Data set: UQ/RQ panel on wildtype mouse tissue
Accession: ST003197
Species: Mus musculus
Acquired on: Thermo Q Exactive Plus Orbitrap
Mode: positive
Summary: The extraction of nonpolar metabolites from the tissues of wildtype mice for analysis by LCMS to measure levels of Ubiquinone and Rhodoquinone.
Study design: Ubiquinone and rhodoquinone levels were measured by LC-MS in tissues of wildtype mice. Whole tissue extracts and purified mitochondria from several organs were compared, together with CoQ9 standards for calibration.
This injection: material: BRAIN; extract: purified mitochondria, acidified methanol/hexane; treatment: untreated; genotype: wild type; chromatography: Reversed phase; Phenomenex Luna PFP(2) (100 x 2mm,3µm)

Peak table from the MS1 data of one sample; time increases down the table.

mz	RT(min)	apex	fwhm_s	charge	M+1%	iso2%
896.726	8.68	3.2e4	5	-	-	-
905.838	8.68	2.7e4	2	-	-	-
610.626	8.70	7.2e4	3	-	-	-
775.451	8.70	2.6e4	4	-	-	-
686.403	8.71	5.1e4	3	-	-	-
614.484	8.71	3.4e4	12	-	-	-
604.607	8.72	3.8e4	2	-	-	-
863.624	8.72	2.6e4	12	-	-	-
686.395	8.73	4.6e4	3	-	-	-
645.494	8.73	2.5e4	7	-	-	-
615.573	8.74	8.2e4	1	-	-	-
790.584	8.74	2.6e4	2	-	-	-
919.720	8.74	2.6e4	20	-	-	-
899.758	8.74	2.5e4	8	-	-	-
901.751	8.74	2.3e4	13	-	-	-
604.615	8.75	2.5e4	2	-	-	-
762.584	8.76	2.2e4	13	-	-	-
615.586	8.77	8.5e4	1	-	-	-
840.545	8.77	3.9e4	92	-	-	-
789.628	8.77	2.3e4	4	-	-	-
686.403	8.77	4.9e4	1	-	-	-
638.642	8.77	2.9e4	1	1	52	-
750.524	8.77	2.6e4	39	1	64	-
858.677	8.77	2.4e4	6	-	-	-
645.496	8.77	2.3e4	2	-	-	-
713.444	8.77	2.3e4	9	1	41	-
611.617	8.77	3.3e4	9	-	-	-
625.403	8.77	3.2e4	3	-	-	-
791.549	8.77	2.9e4	14	-	-	-
814.657	8.77	2.6e4	1	-	-	-
744.585	8.77	2.2e4	23	-	-	-
922.729	8.78	2.6e4	22	-	-	-
878.820	8.78	3.9e4	14	1	67	-
610.614	8.78	6.9e4	3	-	-	-
686.393	8.79	4.2e4	2	-	-	-
604.614	8.79	2.6e4	2	-	-	-
790.588	8.80	2.4e4	4	-	-	-
879.610	8.80	3.2e4	5	-	-	-
811.584	8.80	2.7e4	8	-	-	-
615.585	8.82	8.5e4	2	-	-	-
686.403	8.82	5.3e4	4	-	-	-
794.609	8.82	3.4e4	24	-	-	-
610.627	8.82	7.2e4	5	-	-	-
638.644	8.82	3.4e4	5	-	-	-
856.578	8.82	2.4e4	6	-	-	-
899.762	8.82	2.2e4	7	-	-	-
686.540	8.83	2.6e4	7	-	-	-
635.464	8.83	3.1e4	11	-	-	-
790.588	8.83	2.5e4	10	-	-	-
679.485	8.84	3.6e4	252	-	-	-
601.454	8.84	2.6e4	2	-	-	-
789.621	8.84	2.3e4	2	-	-	-
645.489	8.84	2.2e4	2	1	47	-
615.585	8.85	9.0e4	4	-	-	-
774.445	8.85	3.2e4	6	-	-	-
880.616	8.85	2.9e4	9	-	-	-
818.460	8.86	2.3e4	4	-	-	-
645.490	8.88	2.7e4	4	-	-	-
601.449	8.89	3.1e4	6	-	-	-
611.617	8.90	3.2e4	7	-	-	-
686.395	8.90	4.7e4	6	-	-	-
814.660	8.90	2.6e4	4	-	-	-
631.539	8.91	3.4e4	1	-	-	-
604.524	8.91	3.4e4	19	-	-	-
615.584	8.91	8.8e4	1	-	-	-
638.609	8.91	3.0e4	2	-	-	-
746.567	8.93	2.5e4	21	-	-	-
791.547	8.93	2.4e4	2	-	-	-
686.531	8.93	2.6e4	4	-	-	-
610.627	8.93	6.6e4	1	-	-	-
615.586	8.94	7.8e4	1	-	-	-
686.404	8.94	4.0e4	2	-	-	-
922.736	8.94	2.3e4	1	-	-	-
601.446	8.95	2.5e4	1	-	-	-
615.573	8.95	8.7e4	1	-	-	-
635.464	8.95	3.4e4	46	-	-	-
789.628	8.96	2.2e4	14	-	-	-
686.393	8.97	4.1e4	2	1	39	-
879.613	8.97	3.5e4	11	-	-	-
774.443	8.97	2.8e4	10	-	-	-
601.454	8.97	2.8e4	2	-	-	-
832.637	8.97	2.4e4	4	-	-	-
615.586	8.97	8.1e4	1	-	-	-
682.488	8.98	2.6e4	4	-	-	-
614.485	8.99	3.4e4	25	-	-	-
748.547	8.99	3.0e4	37	-	-	-
811.587	8.99	2.9e4	22	-	-	-
744.585	8.99	2.2e4	10	-	-	-
790.581	8.99	2.3e4	2	-	-	-
686.404	9.01	4.3e4	3	-	-	-
774.584	9.01	2.3e4	7	-	-	-
907.653	9.01	2.3e4	23	-	-	-
791.548	9.01	2.5e4	4	-	-	-
604.523	9.02	3.0e4	13	1	42	-
601.450	9.03	3.0e4	6	-	-	-
611.616	9.03	3.1e4	6	-	-	-
791.551	9.04	2.7e4	11	-	-	-
790.590	9.04	2.4e4	3	-	-	-
631.639	9.04	4.9e4	21	-	-	-
794.610	9.04	3.2e4	17	1	30	-
920.703	9.04	3.0e4	62	-	-	-
761.590	9.04	2.5e4	31	-	-	-
863.628	9.04	2.5e4	12	-	-	-
832.626	9.04	2.4e4	5	-	-	-
615.585	9.04	8.6e4	5	-	-	-
686.403	9.06	4.5e4	2	1	27	-
879.624	9.06	3.1e4	2	-	-	-
615.574	9.07	9.0e4	1	-	-	-
615.586	9.09	8.5e4	1	-	-	-
774.447	9.09	2.7e4	6	-	-	-
686.394	9.10	4.0e4	6	-	-	-
811.578	9.10	2.8e4	2	-	-	-
767.536	9.10	2.6e4	58	-	-	-
611.617	9.11	3.1e4	11	-	-	-
921.729	9.11	3.1e4	30	-	-	-
896.725	9.11	2.6e4	19	-	-	-
894.708	9.11	2.3e4	10	-	-	-
686.541	9.12	2.6e4	3	-	-	-
640.590	9.13	6.8e4	65	1	44	-
615.585	9.13	8.6e4	2	-	-	-
832.614	9.13	2.2e4	1	-	-	-
645.494	9.13	2.2e4	5	-	-	-
604.612	9.13	3.9e4	23	-	-	-
713.445	9.13	2.3e4	42	-	-	-
856.579	9.14	2.2e4	20	-	-	-
639.617	9.15	3.1e4	6	-	-	-
819.600	9.15	2.7e4	2	-	-	-
841.539	9.15	2.3e4	7	-	-	-
661.508	9.15	2.3e4	25	1	36	-
615.574	9.16	9.3e4	4	-	-	-
664.614	9.16	2.2e4	8	-	-	-
638.616	9.16	6.9e4	11	-	-	-
639.604	9.16	3.2e4	1	-	-	-
682.639	9.16	2.5e4	5	1	51	-
761.588	9.16	2.4e4	10	-	-	-
682.489	9.16	2.3e4	10	-	-	-
689.525	9.18	2.6e4	20	-	-	-
615.586	9.18	8.2e4	1	-	-	-
638.601	9.19	8.0e4	1	-	-	-
610.614	9.19	7.2e4	24	-	-	-
645.492	9.19	2.4e4	3	-	-	-
879.624	9.19	4.6e4	12	-	-	-
863.622	9.19	2.2e4	3	-	-	-
686.404	9.19	3.9e4	1	1	31	-
791.549	9.19	2.2e4	3	-	-	-
615.573	9.20	9.5e4	4	-	-	-
818.610	9.20	2.7e4	36	-	-	-
667.641	9.20	3.2e4	13	-	-	-
794.614	9.23	2.9e4	2	-	-	-
682.485	9.23	2.3e4	6	-	-	-
666.637	9.23	7.0e4	12	-	-	-
832.637	9.23	2.5e4	3	-	-	-
642.511	9.23	3.4e4	51	-	-	-
601.457	9.24	2.6e4	2	-	-	-
686.400	9.24	4.7e4	4	1	33	-
645.489	9.25	2.2e4	7	-	-	-
811.588	9.26	2.8e4	3	-	-	-
880.622	9.26	3.7e4	26	1	48	-
615.585	9.26	8.6e4	4	-	-	-
610.627	9.26	7.4e4	1	-	-	-
686.393	9.26	4.0e4	2	-	-	-
897.736	9.26	2.9e4	5	-	-	-
919.716	9.26	2.8e4	14	-	-	-
601.450	9.26	2.8e4	2	-	-	-
774.442	9.26	2.7e4	25	-	-	-
863.629	9.26	2.2e4	7	-	-	-
631.639	9.27	4.6e4	8	-	-	-
604.609	9.27	3.6e4	3	-	-	-
631.622	9.27	3.3e4	1	-	-	-
791.553	9.28	2.4e4	4	-	-	-
610.614	9.28	6.9e4	3	-	-	-
639.616	9.28	2.2e4	2	-	-	-
604.607	9.30	3.6e4	2	-	-	-
811.578	9.30	2.5e4	5	-	-	-
789.627	9.30	2.3e4	20	-	-	-
610.628	9.31	7.4e4	2	-	-	-
686.404	9.31	5.2e4	2	-	-	-
601.444	9.31	3.1e4	2	-	-	-
746.567	9.31	2.5e4	8	-	-	-
686.393	9.32	3.4e4	3	-	-	-
686.528	9.32	2.5e4	1	-	-	-
879.619	9.33	3.2e4	2	-	-	-
682.486	9.33	2.4e4	6	-	-	-
615.574	9.33	9.2e4	6	-	-	-
604.613	9.34	3.4e4	4	-	-	-
794.611	9.34	2.8e4	21	-	-	-
836.598	9.35	3.1e4	1	1	65	-
922.732	9.36	2.7e4	20	-	-	-
869.709	9.36	2.4e4	5	-	-	-
610.628	9.36	7.2e4	2	-	-	-
610.615	9.37	6.6e4	4	-	-	-
811.593	9.37	2.6e4	3	-	-	-
601.448	9.38	2.6e4	6	-	-	-
689.524	9.38	2.3e4	7	-	-	-
601.454	9.38	2.6e4	1	-	-	-
836.589	9.39	3.7e4	3	-	-	-
604.524	9.39	3.4e4	33	-	-	-
615.584	9.39	8.8e4	2	-	-	-
615.574	9.43	9.4e4	3	-	-	-
610.614	9.43	7.3e4	3	-	-	-
